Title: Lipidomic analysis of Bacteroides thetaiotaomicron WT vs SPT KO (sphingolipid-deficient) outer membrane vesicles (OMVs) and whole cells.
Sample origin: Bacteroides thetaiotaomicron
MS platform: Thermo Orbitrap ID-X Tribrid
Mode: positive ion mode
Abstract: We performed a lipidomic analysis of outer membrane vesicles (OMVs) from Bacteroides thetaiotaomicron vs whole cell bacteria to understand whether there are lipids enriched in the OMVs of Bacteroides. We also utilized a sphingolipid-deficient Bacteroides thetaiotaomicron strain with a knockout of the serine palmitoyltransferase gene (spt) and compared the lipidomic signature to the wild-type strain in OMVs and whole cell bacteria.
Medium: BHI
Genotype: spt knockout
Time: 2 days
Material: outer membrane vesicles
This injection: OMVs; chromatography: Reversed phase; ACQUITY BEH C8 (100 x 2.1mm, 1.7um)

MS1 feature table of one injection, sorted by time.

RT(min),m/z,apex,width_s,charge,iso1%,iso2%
5.87,513.387,2.0e5,3,2,66,-
5.89,332.292,3.4e5,3,1,17,-
5.89,491.374,1.6e5,3,2,45,-
5.89,964.715,7.3e4,3,1,65,-
5.89,666.002,1.3e5,7,2,41,-
5.89,469.361,1.1e5,3,2,38,-
5.90,397.272,1.0e5,3,1,22,-
5.90,920.688,7.9e4,3,1,57,-
5.90,611.114,6.9e4,5,-,-,-
5.91,359.316,2.8e5,3,1,24,-
5.91,549.144,1.0e5,4,1,25,-
5.91,625.130,9.6e4,4,-,-,-
5.91,739.606,6.5e4,2,1,56,-
5.91,445.185,2.0e5,4,1,22,-
5.91,453.184,1.9e5,4,1,24,-
5.91,369.231,1.7e5,4,1,21,-
5.91,601.448,1.3e5,2,1,34,-
5.91,327.221,1.2e5,4,1,21,-
5.91,513.172,1.1e5,4,-,-,-
5.91,669.436,1.1e5,3,1,42,-
5.91,663.419,9.0e4,3,1,38,-
5.91,876.662,8.9e4,3,1,47,-
5.91,745.422,8.8e4,3,1,36,-
5.91,731.406,8.4e4,3,1,48,-
5.91,535.187,7.7e4,4,1,36,-
5.91,527.188,7.5e4,4,1,27,-
5.91,543.127,6.1e4,4,1,25,-
5.91,737.423,5.7e4,2,1,37,-
5.91,639.145,5.4e4,4,-,-,-
5.91,631.147,5.0e4,5,1,24,-
5.92,491.292,2.7e5,3,1,32,-
5.92,391.213,2.6e5,4,1,19,-
5.92,341.236,2.1e5,4,1,19,-
5.92,521.171,1.9e5,4,1,23,-
5.92,459.201,1.8e5,4,1,21,-
5.92,439.168,1.7e5,4,1,22,-
5.92,665.500,1.5e5,8,-,-,-
5.92,579.466,1.2e5,3,1,39,-
5.92,832.636,1.1e5,3,1,45,-
5.92,368.247,1.0e5,4,1,22,-
5.92,563.159,9.8e4,4,1,26,-
5.92,355.216,6.7e4,4,-,-,-
5.92,513.274,6.2e4,2,-,-,-
5.92,773.394,5.7e4,3,1,32,-
5.92,315.227,5.3e4,2,-,-,-
5.92,467.199,5.0e4,3,-,-,-
5.92,677.434,5.0e4,2,1,46,-
5.92,471.194,4.8e4,3,-,-,-
5.93,507.155,1.4e5,4,1,27,-
5.93,557.142,8.7e4,4,1,23,-
5.93,693.117,6.3e4,5,1,30,-
5.93,788.610,1.1e5,3,1,46,17
5.94,343.210,1.3e5,14,1,14,-
5.95,744.583,1.2e5,3,1,44,10
5.96,700.557,1.2e5,3,1,46,-
5.97,656.531,1.2e5,3,1,30,-
5.99,612.504,9.5e4,3,1,46,-
5.99,568.478,9.4e4,3,1,35,-
6.00,351.287,1.7e5,2,1,20,-
6.01,594.413,1.1e5,3,1,35,-
6.01,524.452,7.8e4,3,1,32,-
6.01,371.292,2.1e5,3,1,29,-
6.02,480.426,6.2e4,2,1,28,-
6.02,299.273,4.9e4,3,-,-,-
6.05,420.912,8.7e4,24,-,-,-
6.05,1020.777,5.8e4,7,1,69,24
6.06,519.406,7.6e4,7,2,69,-
6.07,408.381,1.2e5,3,1,22,-
6.07,386.399,9.5e4,2,1,27,-
6.07,782.436,5.3e4,3,1,50,-
6.08,279.159,1.0e5,3,-,-,-
6.09,429.240,9.5e4,2,1,27,-
6.10,694.521,1.3e5,8,-,-,-
6.11,319.300,1.5e5,2,1,20,-
6.11,409.293,1.1e5,4,1,23,-
6.11,504.838,5.3e4,23,-,-,-
6.11,399.230,2.6e5,2,1,25,-
6.11,377.248,9.3e4,3,1,23,-
6.13,643.489,6.6e4,3,1,45,-
6.14,695.023,1.1e5,8,2,43,-
6.14,474.884,8.8e4,24,-,-,-
6.14,441.334,5.3e4,3,1,40,-
6.17,479.211,6.5e4,14,1,22,-
6.18,536.854,5.7e4,23,-,-,-
6.19,695.359,9.6e4,3,1,39,-
6.19,484.856,6.0e4,23,-,-,-
6.19,478.839,5.1e4,23,-,-,-
6.20,761.485,1.5e5,2,1,62,-
6.20,766.440,1.3e5,3,1,51,14
6.20,351.287,7.8e4,3,1,28,-
6.22,478.368,2.5e5,3,1,36,-
6.22,483.324,8.7e4,4,1,34,-
6.22,550.870,4.9e4,22,-,-,-
6.23,456.864,7.1e4,53,-,-,-
6.24,338.909,2.1e5,106,-,-,-
6.25,352.925,1.1e5,24,-,-,-
6.25,488.899,7.3e4,24,-,-,-
6.26,1078.819,5.8e4,6,1,61,22
6.27,461.255,3.4e5,14,1,22,10
6.27,548.426,1.4e5,7,2,58,-
6.27,456.299,5.5e4,13,-,-,-
6.29,436.851,5.7e4,23,-,-,-
6.30,454.867,1.6e5,53,-,-,-
6.31,723.542,1.3e5,8,1,45,-
6.31,460.868,5.1e4,23,-,-,-
6.32,427.282,2.5e5,12,1,27,-
6.33,452.870,1.9e5,53,-,-,-
6.33,724.043,9.6e4,7,1,21,-
6.33,571.158,7.4e4,4,1,30,-
6.34,405.229,2.7e5,3,1,23,-
6.34,459.201,2.2e5,3,1,25,-
6.34,535.187,2.1e5,3,1,21,-
6.34,473.216,1.9e5,3,1,26,-
6.34,355.252,1.9e5,3,1,19,-
6.34,453.184,1.9e5,3,1,23,-
6.34,467.199,1.8e5,3,1,22,-
6.34,383.247,1.7e5,3,1,19,-
6.34,405.300,1.4e5,9,1,27,-
6.34,521.171,1.3e5,4,1,22,-
6.34,341.236,1.2e5,3,1,16,-
6.34,607.497,1.2e5,2,1,37,-
6.34,382.263,1.0e5,3,1,22,-
6.34,697.467,8.9e4,2,1,46,-
6.34,691.450,8.6e4,2,1,36,-
6.34,563.323,7.9e4,3,1,25,-
6.34,541.204,7.8e4,3,1,29,-
6.34,625.130,7.8e4,3,1,29,-
6.34,495.172,6.7e4,3,1,24,-
6.34,369.231,6.3e4,3,1,21,-
6.34,773.453,5.4e4,2,1,44,-
6.34,801.426,5.3e4,2,1,43,-
6.34,329.243,5.0e4,2,-,-,-
6.34,765.454,4.8e4,2,1,37,-
6.35,745.490,1.4e5,2,1,48,10
6.35,563.159,1.1e5,4,1,26,-
6.35,629.479,1.1e5,2,1,52,-
6.35,577.175,1.1e5,4,1,30,-
6.35,432.332,1.1e5,3,1,18,-
6.35,527.188,1.0e5,3,1,25,-
6.35,639.145,1.0e5,3,1,28,-
6.35,549.202,8.2e4,3,1,24,-
6.35,759.437,6.8e4,3,1,42,-
6.35,707.133,6.5e4,4,1,29,-
6.35,557.142,6.1e4,4,1,24,-
6.35,645.162,5.6e4,4,-,-,-
6.35,653.161,5.1e4,4,-,-,-
6.35,631.147,4.9e4,4,-,-,-
6.35,437.287,1.9e5,3,1,24,-
6.35,750.446,8.7e4,3,1,65,-
6.36,657.505,7.0e4,7,-,-,-
6.38,422.397,8.5e4,2,1,26,-
6.38,769.547,5.4e4,3,2,131,-
6.39,400.415,6.4e4,3,1,27,-
6.39,450.873,9.4e4,53,-,-,-
6.41,747.534,1.0e5,3,2,74,-
6.41,425.339,6.6e4,3,1,27,-
6.41,558.367,4.9e4,13,-,-,-
6.42,312.326,2.8e5,3,1,18,-
6.42,725.521,1.2e5,3,2,71,-
6.42,334.308,1.0e5,3,1,30,-
6.43,703.508,1.8e5,4,2,78,-
6.44,681.495,2.2e5,3,2,70,-
6.45,659.482,2.7e5,3,2,69,-
6.46,678.471,2.3e5,3,1,36,9
6.46,578.451,4.9e4,7,-,-,-
6.47,637.469,2.9e5,3,2,78,-
6.47,417.300,5.3e4,10,-,-,-
6.48,615.456,3.4e5,3,2,70,-
6.48,431.244,1.8e5,12,1,16,10
6.48,439.282,1.5e5,7,-,-,-
6.49,425.410,1.3e5,3,1,28,-
6.49,355.070,8.7e4,3,1,25,18
6.49,593.442,3.2e5,3,2,65,-
6.49,577.447,1.4e5,8,2,65,-
6.49,838.498,1.4e5,3,1,52,16
6.50,324.952,7.1e4,89,-,-,-
6.51,571.429,2.8e5,3,2,64,-
6.51,1124.824,4.9e4,3,1,60,-
6.52,1080.798,6.8e4,3,1,49,-
6.53,549.416,2.9e5,3,2,53,-
6.53,753.064,9.6e4,8,2,49,-
6.53,527.403,2.4e5,3,2,55,-
6.54,377.302,2.1e5,3,1,22,-
6.54,484.856,7.5e4,64,-,-,-
6.54,905.805,7.0e4,3,1,67,-
6.54,498.872,5.0e4,14,-,-,-
6.55,505.390,2.0e5,3,2,69,-
6.55,414.895,1.7e5,80,-,-,-
6.55,318.876,1.6e5,30,-,-,-
6.55,296.295,7.9e4,3,-,-,-
6.55,1036.772,7.4e4,4,1,56,-
6.55,226.217,7.2e4,2,-,-,-
6.55,504.838,7.2e4,14,-,-,-
6.55,432.896,6.4e4,13,-,-,-
6.55,485.857,6.2e4,15,-,-,-
6.55,316.953,5.8e4,71,-,-,-
6.55,714.637,5.8e4,2,-,-,-
6.55,337.311,5.7e4,2,-,-,-
6.55,428.911,5.5e4,52,-,-,-
6.55,578.842,5.1e4,8,-,-,-
